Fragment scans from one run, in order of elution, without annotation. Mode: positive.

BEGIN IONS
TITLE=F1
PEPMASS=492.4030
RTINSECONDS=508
102.128 999
492.408 356
419.242 256
363.174 249
475.313 148
475.284 94
251.042 74
391.281 69
149.062 61
307.120 50
251.061 45
363.154 41
307.103 38
307.139 38
60.082 33
END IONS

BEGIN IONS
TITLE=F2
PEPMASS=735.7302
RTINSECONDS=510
735.722 999
88.114 340
718.551 313
184.075 285
630.613 256
369.353 196
339.283 134
648.610 111
419.326 30
294.300 25
END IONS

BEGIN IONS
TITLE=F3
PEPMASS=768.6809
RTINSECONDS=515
768.680 999
88.113 180
310.310 120
184.072 104
627.539 88
361.267 53
495.411 31
709.519 30
361.284 27
369.349 26
751.544 20
708.531 20
551.500 16
579.514 16
523.372 14
523.429 13
690.546 9
468.363 7
750.544 7
708.575 7
309.293 7
495.392 7
END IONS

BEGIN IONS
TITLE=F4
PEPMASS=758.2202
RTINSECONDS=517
758.220 999
281.050 149
184.072 145
503.107 111
341.017 71
429.088 67
355.066 49
415.035 47
221.085 30
207.033 16
147.065 15
326.965 11
295.101 7
267.000 6
END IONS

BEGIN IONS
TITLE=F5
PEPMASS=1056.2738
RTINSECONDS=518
1056.274 999
371.101 128
355.070 116
445.119 100
429.086 73
341.017 39
281.049 29
519.135 25
503.109 20
266.997 14
297.081 8
593.158 8
933.693 7
223.067 6
415.035 6
1052.851 6
END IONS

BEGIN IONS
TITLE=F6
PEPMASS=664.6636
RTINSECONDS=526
664.659 999
646.647 833
370.346 132
629.546 121
646.556 102
298.307 78
496.276 76
369.348 58
552.309 31
608.377 30
263.256 28
265.267 28
366.372 27
316.324 27
277.220 26
264.261 23
647.660 22
646.688 22
628.649 22
262.250 21
175.151 21
647.532 20
END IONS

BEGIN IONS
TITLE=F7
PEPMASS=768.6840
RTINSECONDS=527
768.680 999
88.113 116
495.405 90
579.534 79
467.371 78
702.552 32
184.075 22
89.115 15
627.557 12
389.288 8
282.277 8
545.469 5
END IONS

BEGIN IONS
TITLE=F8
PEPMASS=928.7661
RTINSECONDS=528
928.753 999
629.476 259
631.491 161
601.517 139
911.730 83
575.500 72
893.720 60
603.533 38
293.211 34
655.484 25
577.509 20
637.478 17
605.474 13
611.461 12
657.503 11
613.493 11
291.198 11
875.722 11
639.490 9
551.495 8
869.634 8
875.685 7
END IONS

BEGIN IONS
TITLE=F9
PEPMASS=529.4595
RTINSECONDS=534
529.466 999
235.167 132
219.176 114
487.441 88
487.460 82
149.057 36
469.287 23
205.126 22
165.055 13
231.175 12
487.476 12
163.114 10
167.076 7
57.074 6
167.067 5
END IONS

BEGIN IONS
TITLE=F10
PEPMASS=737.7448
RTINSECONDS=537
737.748 999
88.113 211
702.578 161
632.646 148
702.554 100
720.516 81
720.609 80
439.382 78
650.641 66
438.362 46
720.560 45
179.000 45
432.292 40
264.273 38
59.064 32
180.008 28
650.680 27
576.491 20
550.477 20
441.368 18
686.552 17
549.479 17
END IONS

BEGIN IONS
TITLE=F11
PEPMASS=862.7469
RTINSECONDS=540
827.710 999
862.737 664
549.486 237
599.498 109
571.470 92
809.699 88
545.453 81
573.483 71
261.218 51
589.480 22
END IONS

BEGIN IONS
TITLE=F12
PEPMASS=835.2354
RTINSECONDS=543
835.240 999
356.076 81
355.069 67
652.604 51
357.063 49
358.069 49
221.084 44
283.050 29
429.081 29
776.586 28
281.047 27
536.438 21
269.002 18
818.657 18
223.080 17
282.054 14
506.110 14
817.699 13
357.077 13
652.556 12
341.024 11
504.123 10
END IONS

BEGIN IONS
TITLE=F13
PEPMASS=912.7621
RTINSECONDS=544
912.755 999
877.722 995
575.503 715
895.719 81
621.483 66
595.472 61
601.516 56
549.492 52
615.494 40
285.219 35
573.490 35
623.513 32
549.468 28
597.508 27
623.493 25
895.755 25
547.472 25
577.502 22
894.716 21
589.496 20
END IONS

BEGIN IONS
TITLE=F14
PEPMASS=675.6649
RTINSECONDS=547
640.626 999
360.350 213
675.658 159
658.634 22
END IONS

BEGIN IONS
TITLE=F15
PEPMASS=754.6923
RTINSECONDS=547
754.683 999
523.477 515
88.113 307
551.502 110
495.431 52
577.539 51
280.293 50
577.515 41
719.619 34
672.615 33
537.499 30
523.514 29
369.366 24
88.072 16
END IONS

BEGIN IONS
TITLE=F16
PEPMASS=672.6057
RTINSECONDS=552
370.355 999
369.351 748
303.232 98
304.235 72
368.340 60
161.132 52
147.116 49
367.335 44
243.210 38
135.116 36
175.147 32
203.179 24
215.178 24
257.226 24
259.241 23
149.132 22
244.214 20
189.163 20
233.224 20
END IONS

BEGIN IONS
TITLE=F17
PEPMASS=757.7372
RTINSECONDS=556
757.741 999
697.589 939
337.242 292
338.242 265
100.114 208
184.075 73
397.292 60
398.292 49
696.595 40
417.311 26
369.351 23
83.086 22
634.537 20
END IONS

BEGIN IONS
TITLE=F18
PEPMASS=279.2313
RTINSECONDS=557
98.976 999
149.023 857
159.033 587
279.233 445
201.047 405
158.997 380
219.091 188
219.055 150
95.087 88
81.072 87
67.057 80
205.087 70
173.053 40
123.116 39
109.100 32
54.988 29
173.131 28
121.028 28
79.053 27
137.131 25
243.209 24
161.132 23
END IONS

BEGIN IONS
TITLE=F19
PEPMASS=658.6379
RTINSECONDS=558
640.625 999
658.642 354
360.347 193
369.358 47
640.673 30
END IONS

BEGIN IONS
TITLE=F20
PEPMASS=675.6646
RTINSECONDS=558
640.627 999
360.351 144
675.665 123
658.641 23
END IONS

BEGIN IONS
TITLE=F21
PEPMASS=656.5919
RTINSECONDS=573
369.352 999
656.592 621
439.375 183
639.582 88
591.390 83
591.374 77
309.042 56
271.230 53
243.210 47
411.336 46
579.335 42
383.312 35
147.113 33
639.473 27
621.454 26
161.133 24
591.428 24
135.117 24
247.239 22
609.400 21
END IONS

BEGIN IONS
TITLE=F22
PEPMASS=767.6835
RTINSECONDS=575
767.679 999
578.513 127
493.413 112
469.416 95
494.418 88
468.410 86
470.415 71
577.510 56
492.413 54
467.400 53
550.481 32
466.394 29
522.453 27
521.440 24
549.471 20
580.523 17
576.494 15
552.496 14
548.468 13
520.450 13
524.462 12
491.413 11
END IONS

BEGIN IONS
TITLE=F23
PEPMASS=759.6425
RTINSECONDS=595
759.641 999
184.072 203
495.438 33
757.239 24
185.076 23
517.414 15
481.425 15
503.407 10
481.408 10
509.450 7
489.393 7
124.998 6
END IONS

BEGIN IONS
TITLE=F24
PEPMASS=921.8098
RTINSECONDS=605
576.505 999
575.501 639
904.744 339
648.503 294
624.504 234
647.498 127
623.500 113
600.504 90
311.235 66
574.488 58
622.489 57
650.522 52
599.500 45
602.520 38
313.272 37
918.826 36
573.484 36
312.239 33
626.519 31
293.226 30
337.273 26
621.484 25
END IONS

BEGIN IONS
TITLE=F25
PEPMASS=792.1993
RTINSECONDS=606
547.447 999
651.542 872
551.514 602
519.452 584
186.082 233
495.439 190
184.072 116
END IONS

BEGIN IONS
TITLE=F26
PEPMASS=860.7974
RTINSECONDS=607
563.492 999
601.506 768
843.727 676
562.485 633
561.480 569
600.506 384
565.506 337
564.503 307
575.499 303
587.495 264
603.525 208
560.473 187
589.513 159
573.486 131
602.521 128
586.485 125
574.495 124
825.736 115
577.512 96
588.508 88
549.487 85
599.505 83
END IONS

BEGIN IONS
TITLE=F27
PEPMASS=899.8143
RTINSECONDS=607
602.518 999
882.757 826
600.503 749
601.512 531
599.496 465
577.504 229
604.531 153
576.501 145
603.523 131
578.515 129
626.512 104
625.508 87
864.745 82
598.495 66
628.524 62
575.503 55
624.498 45
551.491 36
896.902 35
END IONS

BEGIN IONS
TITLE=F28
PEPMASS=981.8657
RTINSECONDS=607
981.854 999
102.129 130
964.691 65
963.729 43
964.735 32
103.127 11
655.491 9
575.493 8
END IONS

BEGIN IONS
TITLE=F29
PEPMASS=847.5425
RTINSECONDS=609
550.488 999
574.488 874
576.503 873
549.484 788
602.520 771
548.473 753
575.500 606
573.485 601
547.470 534
830.727 473
601.516 444
812.716 93
845.050 80
263.236 70
604.536 64
578.518 45
264.239 36
237.221 29
313.272 29
603.535 26
552.507 26
245.226 25
END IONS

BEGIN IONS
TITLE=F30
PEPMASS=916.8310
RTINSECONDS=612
916.822 999
605.546 218
88.113 145
603.530 49
899.773 29
612.604 14
617.509 12
601.505 10
615.492 9
856.751 9
577.521 8
264.266 6
899.717 6
913.871 5
END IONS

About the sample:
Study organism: Homo sapiens
Project: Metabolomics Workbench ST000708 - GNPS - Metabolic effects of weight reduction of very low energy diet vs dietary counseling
